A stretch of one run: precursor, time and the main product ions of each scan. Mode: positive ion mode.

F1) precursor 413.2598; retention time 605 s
413.265 999
371.159 119
109.103 106
301.140 88
411.215 74
411.251 67
267.299 58
127.116 56
110.099 53
171.005 49

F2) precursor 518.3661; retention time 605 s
451.377 999
473.320 839
452.382 826
474.328 617
361.197 493
305.129 407
451.239 345
475.329 345
514.803 339
306.143 327

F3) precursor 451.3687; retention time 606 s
413.266 999
449.282 876
129.999 673
249.922 595
371.155 527
226.951 516
337.852 505
448.359 505
259.129 472
387.258 472

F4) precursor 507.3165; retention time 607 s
507.318 999
437.236 739
256.297 519
439.662 450
282.317 435
504.550 427
499.358 397
504.888 381
487.809 351
155.071 343

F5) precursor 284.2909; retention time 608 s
284.295 999
206.214 19
262.904 16
262.079 15
177.159 14
133.081 12
134.095 12
230.237 12
268.301 11
244.076 11

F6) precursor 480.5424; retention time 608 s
199.097 999
226.262 930
256.302 913
478.536 844
319.926 775
256.267 741
342.260 689
183.059 654
475.111 620
360.327 603

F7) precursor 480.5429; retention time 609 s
480.550 999
441.297 42
363.181 39
477.365 39
401.836 34
464.392 34
240.273 33
478.267 33
226.972 32
437.990 32

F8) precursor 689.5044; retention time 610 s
430.911 999
687.394 881
226.952 718
686.949 654
158.963 554
437.235 518
281.937 500
362.003 482
525.291 463
566.894 463

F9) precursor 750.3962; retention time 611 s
709.380 999
710.384 605
712.385 349
711.374 260
270.975 156
683.438 142
226.951 137
746.856 119
748.605 119
655.300 113

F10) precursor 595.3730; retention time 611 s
595.381 999
593.405 165
355.144 114
430.934 98
233.115 96
495.586 94
411.097 90
436.006 90
537.435 90
587.414 90

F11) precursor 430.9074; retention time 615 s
226.950 999
362.930 276
428.276 159
429.309 149
429.168 138
120.988 103
407.922 103
158.961 94
226.986 94
294.932 90

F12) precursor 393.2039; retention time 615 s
393.208 999
346.791 96
113.130 87
328.800 85
149.019 79
391.178 75
378.250 73
238.895 71
158.959 69

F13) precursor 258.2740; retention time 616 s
256.259 999
214.235 979
235.081 899
256.295 660

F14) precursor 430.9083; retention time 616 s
226.951 999
429.314 154
158.964 103
429.279 97
177.109 78
428.286 78
153.055 73
422.321 72
429.166 70
312.309 64

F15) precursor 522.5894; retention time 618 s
522.596 999
520.577 37
184.891 28
519.343 25
270.319 21
260.104 20
464.524 20
456.844 20
427.165 18
455.275 18

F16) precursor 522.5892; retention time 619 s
522.595 999
520.582 35
388.850 29
270.313 28
519.384 27
320.859 24
452.977 20
222.980 19
488.835 18
260.142 17

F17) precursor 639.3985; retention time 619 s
639.406 999
226.951 220
283.262 115
129.030 103
311.291 101
290.862 96
302.202 93
593.594 93
570.323 91
571.313 91

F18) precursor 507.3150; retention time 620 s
254.284 999
505.333 771
286.318 409
438.235 409
483.257 409
464.202 401
437.234 393
229.123 386
270.303 386
499.353 377

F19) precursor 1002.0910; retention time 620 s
494.562 999
495.567 273
226.949 248
496.570 145
158.964 125
265.972 95
493.093 84
389.858 73
430.927 71
469.354 70

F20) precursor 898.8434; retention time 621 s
494.561 999
495.570 469
226.950 117
510.543 105
178.117 100
830.045 94
495.713 91
288.917 87
851.959 87
201.161 79

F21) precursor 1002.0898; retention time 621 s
494.565 999
226.953 262
495.569 149
446.878 98
306.894 83
362.918 83
496.566 83
508.422 81
273.180 80
320.211 75

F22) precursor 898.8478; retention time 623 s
494.565 999
495.566 249
158.965 160
496.569 140
226.951 97
479.189 89
216.928 85
896.938 85
204.088 84
897.087 84

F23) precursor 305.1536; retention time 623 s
305.158 999
301.127 59
303.138 46
303.109 38
218.919 29
90.979 27
262.879 25
303.061 25
158.964 25
223.097 25

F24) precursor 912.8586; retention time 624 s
494.565 999
495.568 472
226.951 412
510.564 179
430.915 175
909.637 139
508.594 117
510.409 111
498.911 103
509.582 103

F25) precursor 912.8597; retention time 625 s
494.567 999
495.569 379
226.947 115
496.571 90
510.558 86
228.964 68
508.582 61
746.809 59
497.559 56
910.512 55

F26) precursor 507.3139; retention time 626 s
226.954 999
375.208 800
437.235 677
282.316 586
121.081 479
268.129 437
374.880 437
417.741 437
490.349 437
254.244 413

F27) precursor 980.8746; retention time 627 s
494.565 999
495.568 776
226.950 197
299.066 139
362.926 135
337.852 115
401.936 113
496.572 111
430.911 96
173.077 94

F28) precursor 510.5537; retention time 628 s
508.577 999
492.558 174
507.804 146
507.326 139
508.330 139
254.282 104
282.316 95
441.302 88
508.368 85
134.121 76

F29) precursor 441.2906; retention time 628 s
441.295 999
439.506 150
438.499 103
155.069 87
275.113 77
287.148 67
292.124 66
226.948 63
306.888 63
315.147 63

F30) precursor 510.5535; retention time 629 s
508.580 999
441.297 366
254.284 281
507.327 252
508.331 158
282.316 151
268.298 129
158.967 126
507.806 108
226.954 101

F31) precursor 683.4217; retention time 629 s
362.922 999
226.954 918
618.503 810
310.921 770
681.385 756
517.398 661
243.121 635
611.480 635
158.961 594
297.277 554

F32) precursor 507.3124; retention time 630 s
437.238 999
492.549 978
504.322 838
505.304 816
441.297 795
226.956 720
381.177 634
438.241 612
258.298 580
421.218 569

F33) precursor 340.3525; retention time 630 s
340.357 999
224.896 48
272.201 44
263.069 41
326.171 41
112.963 40
135.006 40
323.171 39
267.966 37
301.145 36

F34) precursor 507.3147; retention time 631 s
437.243 999
256.269 908
254.284 717
268.716 686
258.281 626
442.299 595
210.116 585
505.215 575
505.334 575
441.299 545

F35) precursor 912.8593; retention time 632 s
494.566 999
495.568 362
496.571 102

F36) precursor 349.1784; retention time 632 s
349.183 999
218.173 108
347.186 69
206.154 68
333.299 64
149.022 52
347.102 50
297.200 49
347.255 48
259.136 45

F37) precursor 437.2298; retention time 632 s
434.294 999
371.156 659
172.118 609
320.874 569
184.887 539
361.280 529
379.185 509
158.966 479
310.882 449
374.187 449

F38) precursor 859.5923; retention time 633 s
441.298 999
442.300 282
443.297 143
494.562 104
438.499 100
226.949 97
197.979 61
158.965 60
439.501 54
456.849 45

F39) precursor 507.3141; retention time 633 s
441.295 999
437.234 398
286.314 338
505.305 295
442.304 231
463.145 217
300.983 206
437.183 192
268.302 188
472.758 188

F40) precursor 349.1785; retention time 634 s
349.183 999
264.200 73
201.133 68
347.170 60
195.912 56
129.985 52
303.213 51
347.254 50
215.990 46
288.914 44

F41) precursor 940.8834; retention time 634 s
522.596 999
523.601 456
226.951 269
441.307 137
494.566 112
158.963 94
431.917 93
362.919 90
510.557 90
524.607 82

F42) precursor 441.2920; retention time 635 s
441.298 999
438.503 139
439.507 90
438.240 26
315.155 20
306.898 19
226.951 17
439.281 13
439.332 12
371.158 12

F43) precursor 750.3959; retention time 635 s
709.381 999
711.379 482
710.384 383
712.383 181
746.861 49
693.347 48
713.384 47
226.952 46

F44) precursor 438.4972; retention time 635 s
438.501 999
232.173 38
311.057 38
133.085 37
169.128 37
242.281 37
281.349 37
315.149 36
253.880 35
275.323 35

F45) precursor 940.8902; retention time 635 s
522.596 999
523.598 681
226.950 320
494.572 175
441.297 100
150.137 88
566.888 84
362.920 81
524.610 81
175.047 73

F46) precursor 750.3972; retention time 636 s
709.379 999
710.383 424
711.380 398
712.381 204

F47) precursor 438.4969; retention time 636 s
438.502 999
242.284 54
315.149 50
245.075 31
433.462 31
280.715 30
134.024 28
369.222 28
259.065 27
319.916 27

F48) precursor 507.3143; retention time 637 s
441.295 999
254.283 254
437.232 251
256.264 222
504.503 207
282.312 196
283.322 187
158.981 152
505.121 152
442.296 146

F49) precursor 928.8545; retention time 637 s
510.559 999
494.564 649
511.561 574
508.578 421
509.583 241
441.296 215
512.566 199
362.919 173
158.962 164
438.504 151

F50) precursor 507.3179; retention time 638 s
441.298 999
507.323 641
254.280 537
437.233 358
442.303 345
492.541 302
286.313 237
505.351 231
256.259 219
270.326 197

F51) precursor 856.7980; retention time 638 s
441.297 999
442.300 266
438.502 190
439.503 62
315.155 43
226.953 40

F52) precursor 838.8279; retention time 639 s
226.952 999
702.867 316
158.964 259
566.884 229
430.912 225
294.942 214
634.879 201
359.875 159
494.562 146
442.300 142

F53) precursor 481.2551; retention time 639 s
441.298 999
442.300 210
479.226 51
479.343 47
478.281 45
437.862 43
330.974 43

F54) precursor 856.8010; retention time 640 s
441.298 999
438.505 298
442.304 207
439.509 115
494.563 48

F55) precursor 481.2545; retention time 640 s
441.297 999
442.300 130
243.943 61
443.304 53
208.214 42

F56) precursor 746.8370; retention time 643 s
709.380 999
710.385 291
711.382 151
693.345 54

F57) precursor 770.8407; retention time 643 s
226.952 999
430.915 515
566.888 471
158.962 407
498.901 371
362.928 250
634.876 248
702.407 148
494.565 129
567.907 104

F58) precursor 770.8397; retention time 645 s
226.951 999
158.966 393
430.917 352
498.906 206
362.928 175
294.942 170
244.169 145
566.889 136
660.834 129
353.298 119

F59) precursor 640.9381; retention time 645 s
639.406 999
640.948 333
283.263 147
469.918 106
197.973 102
212.068 84
638.443 82
638.742 80
189.091 78
116.053 74

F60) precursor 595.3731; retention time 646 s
595.381 999
226.956 291
307.187 190
526.286 185
252.872 151
184.889 141
525.295 135
562.364 124
592.636 122
592.442 120

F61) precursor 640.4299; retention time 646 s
638.607 999
226.946 859
582.625 859
638.456 838
261.126 612
368.080 601
638.411 558
638.666 558
158.969 526
284.265 526

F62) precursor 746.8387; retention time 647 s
709.381 999
710.384 400
711.380 124
693.347 45

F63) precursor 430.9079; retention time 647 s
226.952 999
429.314 236
158.964 204
228.958 86
415.252 72
429.234 60
227.956 55
362.926 55
252.901 52
133.088 52

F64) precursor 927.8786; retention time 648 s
494.566 999
495.571 402
510.560 334
508.578 195
226.953 148
496.575 93
511.569 85
430.914 66
227.953 65
925.685 50

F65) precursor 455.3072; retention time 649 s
455.313 999
452.296 127
453.231 116
252.976 112
189.015 108
419.313 108
260.715 98
316.158 96
412.297 93
419.244 93

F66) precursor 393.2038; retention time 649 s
391.251 999
172.127 666
226.948 495
193.050 457
391.204 457
228.200 438
227.956 428
390.162 419
333.921 400
346.178 390

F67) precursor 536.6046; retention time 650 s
536.612 999
265.961 190
226.953 170
401.934 147
534.359 133
398.052 119
534.570 113
198.963 111
158.971 110
316.809 110

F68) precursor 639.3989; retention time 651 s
639.408 999
226.952 180
311.302 109
569.322 109
283.260 103
553.287 103
637.390 97
362.923 91
637.480 91
432.923 80

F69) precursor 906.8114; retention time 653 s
494.563 999
226.952 555
903.574 260
702.864 218
566.891 209
265.963 194
495.567 168
634.872 155
362.927 154
904.563 146

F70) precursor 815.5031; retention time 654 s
815.508 999
226.948 277
150.130 131
337.125 122
455.308 119
200.949 107
242.918 105
388.846 84
682.122 83
702.877 83

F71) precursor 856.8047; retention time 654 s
441.296 999
438.501 590
494.564 362
362.919 340
439.507 314
442.297 250
158.961 153
719.857 151
226.957 123
854.619 121

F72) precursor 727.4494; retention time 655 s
727.455 999
685.434 211
252.875 154
686.442 133
362.928 128
592.811 123
687.450 123
725.452 123
724.162 116
226.953 102

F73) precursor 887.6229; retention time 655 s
455.309 999
456.316 350
494.567 307
226.947 277
885.553 193
315.150 176
457.316 152
495.587 152
683.417 131
158.965 126

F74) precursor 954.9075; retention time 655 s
522.595 999
523.599 792
524.609 180
226.954 149
494.572 127
362.935 91
285.945 86
472.819 78
515.764 77
365.187 75

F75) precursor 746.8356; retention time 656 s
709.378 999
710.383 367
711.377 157
746.843 124
693.351 47
653.311 40

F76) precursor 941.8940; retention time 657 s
522.595 999
523.597 537
226.949 441
510.559 386
430.912 267
494.562 265
508.584 180
265.963 174
495.566 155
511.561 142

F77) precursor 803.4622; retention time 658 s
515.242 999
803.471 641
226.950 362
516.244 362
487.252 225
430.915 197
517.246 190
498.900 168
494.565 156
294.943 154

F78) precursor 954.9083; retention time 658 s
522.597 999
523.597 502
226.949 245
244.923 79
430.946 72
455.312 69
951.653 67
259.748 63
520.385 62
878.856 62

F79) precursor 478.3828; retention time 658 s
441.293 999
143.110 295
475.361 272
142.169 268
311.201 245
475.813 227
459.417 213
475.291 209
315.156 204
117.093 200

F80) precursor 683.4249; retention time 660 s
226.950 999
613.344 475
641.149 339
225.046 321
257.036 302
629.586 284
207.087 278
411.312 278
320.957 271
614.364 271

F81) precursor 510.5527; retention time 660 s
510.559 999
508.580 428
254.285 147
492.557 116
507.318 116
507.813 89
441.301 80
258.279 65
282.315 65
333.283 58

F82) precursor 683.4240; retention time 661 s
683.433 999
226.952 97
324.901 78
158.961 74
551.337 73
228.955 70
257.135 70
439.354 70
495.564 70
681.389 68

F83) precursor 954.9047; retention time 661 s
522.598 999
523.602 348
226.950 183
524.599 145
455.311 104
401.957 93
889.670 85
951.618 85
427.290 78
445.524 75

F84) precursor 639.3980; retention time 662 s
226.951 999
569.315 634
401.949 500
282.314 376
430.915 370
253.186 327
432.903 301
545.855 301
367.057 285
571.305 285

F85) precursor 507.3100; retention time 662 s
488.441 999
492.552 958
441.291 862
282.317 691
505.330 657
437.231 609
442.318 534
489.449 506
262.253 438
441.340 438

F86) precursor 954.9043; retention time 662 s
522.598 999
523.600 360
226.950 244
524.603 241
243.945 139
455.306 124
294.935 119
396.901 97
362.937 89
378.229 89

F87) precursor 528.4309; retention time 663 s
528.438 999
525.286 364
226.952 224
526.292 214
525.607 196
362.930 115
524.614 102
526.834 91
421.224 87
243.133 84

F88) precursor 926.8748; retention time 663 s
494.567 999
495.571 423
496.576 144
226.951 84

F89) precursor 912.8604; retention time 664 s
494.567 999
495.569 363
496.575 105
158.965 56
226.954 46

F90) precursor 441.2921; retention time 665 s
441.298 999
438.503 873
439.509 760
438.234 170
439.235 147
371.155 103
315.164 77
439.283 69
242.298 65
373.164 50

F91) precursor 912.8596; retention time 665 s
494.567 999
495.569 633
496.577 138
362.927 71
265.966 62
430.913 48
226.949 45

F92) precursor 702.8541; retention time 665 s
226.952 999
430.914 784
362.928 530
158.963 417
498.904 388
431.913 279
566.891 225
699.409 184
216.933 109
300.962 109

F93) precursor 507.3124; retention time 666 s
441.301 999
492.549 522
505.317 427
254.282 418
282.313 327
158.964 318
371.162 318
302.982 277
493.555 277
504.288 263

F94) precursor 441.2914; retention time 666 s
438.504 999
439.507 545
438.239 129
371.159 84
439.233 80
376.177 44
376.250 43
372.173 43
439.333 43
226.952 41

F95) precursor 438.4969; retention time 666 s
242.286 999
374.172 921
167.015 828
97.102 812
265.953 796
435.487 796
186.218 780
222.966 703
228.266 687
373.307 671

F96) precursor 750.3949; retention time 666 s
709.380 999
711.380 582
710.383 397
712.383 179
746.854 134
226.951 103
709.458 82
693.347 74
747.849 65
712.450 61

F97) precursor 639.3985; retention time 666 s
226.953 999
635.873 860
172.068 663
569.319 603
637.416 603
430.922 574
437.970 544
636.445 534
121.105 485
265.973 475

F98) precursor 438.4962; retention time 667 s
438.503 999
226.957 33
315.167 29
371.162 26
404.258 24
432.902 22
389.866 21
228.272 20
234.895 20
329.187 20

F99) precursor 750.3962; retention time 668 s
709.380 999
710.383 482
712.381 330
711.378 323
746.850 195
747.855 155
158.964 85
693.340 75
618.522 72
226.953 71

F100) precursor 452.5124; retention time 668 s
452.518 999
439.499 146
183.097 101
315.068 101
264.258 97
249.903 95
448.275 93
414.258 90
221.106 88
172.118 86

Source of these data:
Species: Cyanobacteria
Acquired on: maXis
Study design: A library of chromatographic fractions from cyanobacteria collections was profiled by LC-MS/MS for molecular networking and natural product discovery. Runs are plate-well fractions plus DMSO and solvent blanks; no treatment comparison is designed.
Preparation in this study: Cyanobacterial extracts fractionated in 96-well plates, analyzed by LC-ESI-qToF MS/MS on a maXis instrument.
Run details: method: LC-ESI-qToF MS/MS, maXis
Study: Cyanobacteria
